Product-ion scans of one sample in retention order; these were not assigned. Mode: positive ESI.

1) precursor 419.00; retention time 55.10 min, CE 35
304.91 3
324.10 5
324.94 9
328.79 4
330.13 4
331.14 5
355.13 3
357.05 4
359.18 4
360.20 4
374.21 4
375.14 6
377.46 9
381.13 5
382.25 8
383.21 7
389.21 4
399.08 13
400.13 25
401.01 100
401.93 5
403.15 10

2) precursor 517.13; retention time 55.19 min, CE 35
360.16 6
361.11 3
376.28 4
388.52 3
423.06 6
424.01 8
425.09 4
426.63 3
432.12 3
435.57 5
436.39 23
437.24 98
438.25 36
439.57 35
440.22 100
441.26 42
452.08 8
453.25 17
454.22 7
457.31 4
458.07 4
471.41 5
473.23 7
474.41 3
479.10 4
480.23 4
481.10 12
496.42 4
497.20 9
498.39 25
499.15 67
501.64 3
515.05 6
517.20 96

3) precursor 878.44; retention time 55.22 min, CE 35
647.31 9
651.12 8
664.42 10
666.41 6
672.30 7
705.15 7
741.97 11
742.84 9
747.68 7
748.54 8
749.57 7
761.39 11
763.46 27
764.09 18
765.26 60
769.92 7
779.61 10
781.99 10
784.85 8
815.61 7
818.88 20
825.51 8
831.61 24
832.39 25
833.51 20
839.98 11
841.46 10
842.29 36
843.44 9
850.45 76
851.15 7
857.74 8
858.90 24
859.87 89
860.50 69
861.46 100

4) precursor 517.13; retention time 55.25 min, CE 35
360.20 3
422.93 5
436.44 22
437.28 75
438.21 29
439.34 15
440.21 100
441.30 28
452.18 3
453.19 14
454.14 7
457.16 4
481.06 4
497.05 6
498.17 10
499.03 24
517.27 73

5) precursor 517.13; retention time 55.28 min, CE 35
360.17 5
402.77 4
422.99 6
424.14 5
436.47 26
437.29 83
438.26 35
439.46 17
440.21 100
441.25 33
452.26 4
453.32 16
481.22 4
497.26 4
498.81 37
517.22 75

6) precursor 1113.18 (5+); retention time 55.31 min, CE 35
837.04 45
930.99 35
934.80 32
951.42 37
952.17 46
963.86 39
1049.49 58
1052.92 62
1053.82 81
1064.02 31
1065.97 32
1073.40 55
1076.73 60
1092.42 86
1094.36 68
1095.19 68
1139.11 53
1171.28 39
1192.74 64
1196.60 82
1202.05 39
1221.30 35
1224.41 73
1225.17 47
1253.56 46
1254.27 34
1258.98 60
1277.86 33
1281.99 100
1325.54 31
1329.82 59
1332.90 54
1336.20 32
1343.97 54
1437.65 48
1438.29 41

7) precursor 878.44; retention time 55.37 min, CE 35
551.30 7
651.30 6
664.40 8
718.35 5
724.16 6
741.68 9
742.90 6
747.40 7
759.62 5
761.48 6
763.77 27
764.60 14
765.47 35
779.34 5
781.90 5
791.71 6
792.56 4
804.95 6
818.25 14
818.96 11
824.22 4
827.39 6
831.86 17
833.22 18
834.04 9
836.84 4
839.76 8
841.88 32
842.80 5
843.59 6
849.89 10
850.53 24
857.94 8
859.00 13
860.06 100
861.27 60

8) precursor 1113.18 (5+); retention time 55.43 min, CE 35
780.64 46
836.47 41
880.09 40
932.66 36
953.99 41
958.98 83
977.11 36
998.90 76
1011.68 55
1024.66 32
1049.22 51
1053.92 58
1066.66 36
1071.64 30
1076.38 52
1087.01 29
1093.31 86
1094.30 100
1095.15 87
1097.07 38
1171.50 68
1180.33 29
1196.30 43
1201.73 52
1220.50 55
1224.73 51
1256.63 28
1278.11 38
1282.02 39
1289.59 34
1312.62 39
1331.89 37
1437.75 39
1440.96 29
1518.91 39
1791.33 29

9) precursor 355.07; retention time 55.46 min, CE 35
266.95 100
284.87 12
311.03 4
313.94 4
334.96 5
336.23 7
337.01 34
338.13 3
339.16 5
354.76 4

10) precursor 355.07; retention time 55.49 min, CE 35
266.93 100
285.00 15
311.18 5
327.07 6
335.02 3
336.36 15
337.06 28
339.19 4

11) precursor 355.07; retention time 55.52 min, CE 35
267.01 100
285.03 10
310.74 5
313.91 4
327.20 3
335.11 3
336.89 40
338.03 3
338.91 5
354.78 3

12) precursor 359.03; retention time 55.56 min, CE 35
269.08 5
269.94 4
299.11 4
314.25 3
315.06 11
316.03 4
317.41 6
318.03 9
322.34 4
323.21 9
327.12 3
330.37 3
331.13 4
338.92 11
340.27 19
341.03 100
342.06 7
359.03 5

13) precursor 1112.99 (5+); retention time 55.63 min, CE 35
836.65 23
932.57 27
938.40 28
951.17 27
953.16 31
976.90 36
998.13 23
998.95 29
1003.84 22
1053.04 63
1054.18 28
1056.93 21
1066.43 24
1075.04 45
1076.20 51
1092.86 21
1094.32 100
1095.09 82
1097.84 25
1167.17 31
1171.66 45
1201.49 48
1220.32 28
1221.58 31
1224.51 38
1225.20 37
1236.85 21
1266.28 25
1282.18 55
1335.80 26
1343.42 22
1360.17 26
1386.18 23
1387.65 25
1437.73 83
1475.09 23

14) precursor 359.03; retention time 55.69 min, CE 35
268.77 4
269.77 3
287.14 4
313.16 5
315.07 5
317.13 5
317.92 6
322.44 3
323.19 4
327.07 3
331.17 7
338.43 3
339.13 11
340.26 14
341.05 100
342.19 5
357.16 4
359.24 3

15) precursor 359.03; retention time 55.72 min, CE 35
212.15 4
269.09 7
270.16 7
271.10 4
299.22 4
313.13 4
314.94 17
318.09 6
322.74 5
330.35 4
331.21 8
339.07 10
340.35 34
341.03 100
342.13 8
357.12 3
359.06 6

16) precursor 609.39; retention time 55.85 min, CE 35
465.12 3
473.05 13
495.01 20
512.84 5
514.95 16
515.98 5
522.16 3
534.86 6
545.27 3
545.98 4
546.81 6
549.23 9
550.14 5
551.14 5
551.96 4
554.39 5
563.09 8
564.58 6
565.26 14
570.52 4
571.27 5
572.46 5
573.10 19
582.25 3
588.86 22
590.07 11
591.07 100
592.16 15

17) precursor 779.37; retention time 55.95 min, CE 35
480.18 13
533.41 6
551.37 16
619.37 7
642.93 18
646.45 10
647.38 8
663.42 6
664.67 42
665.57 15
666.36 15
682.86 6
684.94 15
685.91 7
687.26 6
693.19 8
694.44 5
706.15 6
715.19 7
716.03 8
717.44 6
719.75 26
721.46 6
723.40 6
733.01 27
734.46 9
735.28 10
737.22 7
740.88 6
741.98 10
742.95 38
751.47 16
758.88 29
760.58 67
761.32 100
762.41 38

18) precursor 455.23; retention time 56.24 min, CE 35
211.02 51
267.20 61
285.24 4
319.00 6
357.02 3
360.91 15
367.21 4
381.09 3
383.00 3
396.10 5
397.09 3
399.25 9
408.93 13
411.03 17
413.98 4
418.89 15
426.44 4
427.12 4
427.83 5
435.09 12
436.40 13
437.10 100
437.95 12
454.86 7

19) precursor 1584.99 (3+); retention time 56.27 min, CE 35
648.48 29
840.77 52
1117.33 8
1176.43 17
1261.75 10
1280.98 17
1297.35 22
1319.96 12
1342.59 16
1390.04 47
1448.34 14
1453.23 60
1469.16 9
1479.49 7
1485.59 13
1492.09 49
1495.13 35
1510.79 22
1519.33 13
1520.04 26
1527.86 21
1540.27 100
1550.74 21
1552.09 7
1554.75 14
1686.02 10
1689.61 29
1835.59 44
1869.56 76
1904.61 79
1905.62 26
1928.66 40
1990.58 83

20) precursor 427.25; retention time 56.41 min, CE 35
299.13 4
312.89 4
331.16 3
332.99 5
341.97 4
365.14 3
367.08 7
368.13 6
369.08 5
381.04 6
383.01 9
384.00 4
386.00 9
391.28 10
392.38 3
399.09 5
406.89 14
408.38 23
409.19 100
427.02 8

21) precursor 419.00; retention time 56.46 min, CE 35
304.78 4
325.00 8
328.93 4
330.12 5
330.95 5
332.77 7
334.06 3
335.09 3
347.15 4
358.54 5
360.13 4
361.22 6
362.15 4
363.18 3
372.16 4
373.38 8
374.31 5
375.07 13
376.26 3
377.67 11
381.10 5
382.18 8
383.13 6
390.20 4
391.14 8
398.62 10
400.20 38
401.03 100
402.00 5
403.01 7
419.00 9

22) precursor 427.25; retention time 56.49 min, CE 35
313.06 6
316.84 3
332.98 10
335.13 3
365.09 4
366.58 4
367.39 3
368.21 3
369.09 5
380.96 9
382.24 6
383.04 10
385.15 4
385.91 6
386.84 3
390.54 3
391.17 11
399.08 9
407.00 14
408.26 18
409.11 100
410.06 14
418.03 4
427.13 8

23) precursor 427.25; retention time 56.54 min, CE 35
281.27 3
290.88 3
298.87 5
313.01 4
327.11 3
333.03 16
341.24 5
347.20 4
365.07 4
366.47 5
367.28 5
367.98 5
369.05 10
370.98 4
381.15 6
383.04 13
384.05 9
385.27 7
386.09 6
386.96 4
388.94 3
391.05 16
392.02 4
398.92 5
406.86 14
407.79 6
408.54 33
409.22 100
410.08 11
426.87 15

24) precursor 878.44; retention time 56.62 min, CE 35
551.04 6
619.61 6
647.32 5
651.23 6
664.63 9
731.46 5
741.97 7
743.05 5
745.49 5
748.85 6
761.45 7
763.90 36
765.26 31
784.57 5
792.33 6
793.21 6
800.93 7
813.75 7
814.55 8
815.42 10
819.03 10
831.71 21
832.39 6
833.51 11
834.54 8
840.75 5
841.46 7
842.10 26
843.54 9
849.42 6
850.39 33
857.90 19
859.08 8
859.94 100
860.72 17
861.46 56

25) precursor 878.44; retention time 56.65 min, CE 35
551.06 7
579.46 10
704.48 9
719.46 6
736.80 6
741.01 7
741.83 7
748.36 6
750.37 6
762.59 7
763.90 54
765.21 39
783.96 7
784.91 6
789.50 6
815.09 15
818.62 22
819.32 11
821.56 10
823.64 7
825.28 6
831.92 21
832.76 8
833.73 13
834.75 6
839.74 11
842.00 45
843.35 17
847.79 7
850.11 22
850.73 21
857.72 12
858.73 23
859.75 88
860.51 100
861.57 70

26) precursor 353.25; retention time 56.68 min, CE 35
223.24 4
225.21 4
227.13 3
235.10 5
239.23 4
243.25 4
253.09 9
259.12 4
271.12 31
279.14 3
285.15 5
293.36 5
297.24 4
307.11 4
309.02 3
311.95 4
317.30 26
335.14 100
336.13 4

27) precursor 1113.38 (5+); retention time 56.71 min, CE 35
551.38 18
758.70 22
779.86 25
947.53 23
951.76 24
959.33 25
976.71 29
998.87 100
1035.65 27
1045.77 33
1053.18 57
1066.62 26
1075.13 36
1076.79 37
1092.82 38
1094.53 49
1095.20 95
1100.95 26
1171.81 38
1201.89 48
1220.63 65
1224.61 50
1225.63 25
1253.16 50
1261.42 22
1265.94 22
1279.62 18
1281.76 26
1283.66 24
1316.44 46
1327.41 22
1437.44 18
1438.28 18
1471.51 18
1484.55 18
1901.90 19

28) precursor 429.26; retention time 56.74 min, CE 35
301.20 4
315.01 8
333.01 4
335.13 13
336.03 5
337.20 5
341.07 100
344.92 4
349.25 5
352.17 8
353.33 5
354.81 6
357.34 5
358.33 8
369.50 9
370.60 5
373.10 6
374.32 6
375.01 9
383.14 7
384.83 13
386.22 4
387.11 5
387.94 7
390.98 4
393.09 18
394.17 5
400.14 6
401.18 15
408.43 6
409.11 15
410.38 59
411.20 93
412.03 17
413.28 5
429.55 6

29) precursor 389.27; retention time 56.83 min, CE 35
271.23 17
317.24 9
335.25 36
353.23 100
370.53 8
371.18 90

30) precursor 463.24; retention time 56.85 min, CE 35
323.12 4
327.14 5
339.03 4
343.36 5
349.11 8
350.26 3
366.71 5
368.94 15
375.14 4
381.83 4
389.26 11
392.83 3
399.07 4
401.22 4
402.98 4
403.72 3
405.17 4
406.97 6
417.11 12
419.01 19
421.27 10
424.58 8
425.25 19
426.39 4
427.15 24
432.90 7
434.45 5
435.30 10
443.03 20
444.47 31
445.12 100
446.03 25
446.99 5
448.48 7
454.08 3
462.99 17

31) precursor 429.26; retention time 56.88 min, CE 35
297.18 3
313.23 3
314.80 5
334.84 7
341.15 67
357.18 3
358.11 9
368.60 4
369.34 5
370.27 3
371.28 8
374.97 5
382.09 4
382.98 11
384.17 8
385.08 17
387.90 4
390.81 4
392.37 5
393.15 9
400.22 4
401.13 7
409.21 10
410.32 60
411.34 100
429.06 7

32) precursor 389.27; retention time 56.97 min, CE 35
252.98 3
271.22 14
295.09 4
317.31 7
334.68 3
335.36 32
345.05 3
347.93 5
353.24 95
361.20 4
369.06 3
370.49 19
371.15 100
372.05 5

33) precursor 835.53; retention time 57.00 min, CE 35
427.66 5
429.29 100
699.01 14
699.87 4
720.80 19
721.43 16
739.33 3
755.86 3
766.82 4
771.17 4
772.14 6
775.10 10
776.11 8
781.14 4
789.10 17
790.29 5
791.17 8
796.98 9
798.62 14
799.29 22
800.25 3
815.06 15
816.68 40
817.39 53
818.21 9

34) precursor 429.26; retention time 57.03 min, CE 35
297.18 3
301.04 4
314.86 7
333.21 3
334.99 13
335.89 3
341.13 61
347.16 3
357.14 4
358.18 5
358.85 5
369.04 7
370.05 3
371.11 5
375.06 5
383.08 5
385.08 13
386.93 3
387.99 3
392.35 5
393.00 13
401.43 5
402.18 4
409.13 11
410.28 16
411.07 100
411.99 15
428.91 7

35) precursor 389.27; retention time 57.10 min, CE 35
253.12 4
271.19 8
295.05 4
307.39 6
317.31 5
335.17 26
344.95 4
348.09 4
353.26 91
361.15 3
368.89 4
370.43 15
371.17 100
372.02 5

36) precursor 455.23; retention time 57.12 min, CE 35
211.07 15
267.15 17
285.15 11
341.13 6
360.97 10
370.30 4
394.53 3
397.11 4
399.01 4
408.83 7
411.04 10
414.14 3
418.57 7
419.31 8
426.31 5
427.14 3
434.96 16
436.34 15
437.11 100
438.19 7
455.02 9

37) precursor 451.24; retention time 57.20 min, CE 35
314.97 3
336.94 6
356.82 5
379.09 3
391.22 5
392.69 5
395.09 10
405.09 4
407.21 11
409.57 4
415.13 14
422.68 4
431.27 4
432.58 19
433.19 100
433.92 10

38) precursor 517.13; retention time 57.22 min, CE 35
360.20 5
377.29 5
380.94 5
403.05 8
423.16 11
425.24 5
431.33 4
436.48 22
437.27 82
438.24 37
439.58 29
440.25 100
441.27 31
453.13 21
454.17 8
455.24 4
456.13 5
457.04 4
458.09 5
462.46 4
471.31 4
472.09 6
473.16 18
477.92 4
478.94 5
480.17 11
481.21 20
486.56 5
488.40 4
489.24 6
496.53 9
497.19 12
498.26 35
499.11 82
499.99 12
517.19 75

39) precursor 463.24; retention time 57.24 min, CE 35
239.35 3
327.02 8
335.09 4
347.16 3
349.18 8
362.91 6
366.85 7
368.40 3
369.01 14
378.07 4
389.17 5
391.19 4
403.45 3
405.00 5
406.77 5
417.00 8
418.13 4
419.12 20
421.07 3
421.94 12
425.03 9
427.00 18
433.03 5
435.20 7
436.10 3
442.46 4
443.14 16
445.07 100
445.97 19
462.89 25

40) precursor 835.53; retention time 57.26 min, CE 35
429.28 84
529.46 8
553.45 5
642.96 7
676.49 6
677.47 6
679.26 6
694.41 8
698.76 15
699.38 19
700.06 10
720.95 38
721.88 19
739.41 13
741.01 9
749.83 11
755.06 8
770.40 6
772.16 6
773.34 7
775.36 22
776.26 10
777.19 9
781.11 9
788.83 23
789.91 6
791.36 6
797.28 24
799.12 62
800.13 8
814.31 7
815.03 21
816.08 17
816.97 100
817.70 36
818.37 5

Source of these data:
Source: Homo sapiens
Mass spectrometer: Thermo LTQ XL
Sample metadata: method: gel loaded with 175ug_Peptide; treatment: exercise on treadmill; material: sweat; fraction: gel slice 8; chromatography: Reversed phase; Easy-Spray PepMap 50µm x 150µm, 100Å, 2µm
Data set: The in-gel proteomic characterization of exercise-induced sweat - (part III)
Repository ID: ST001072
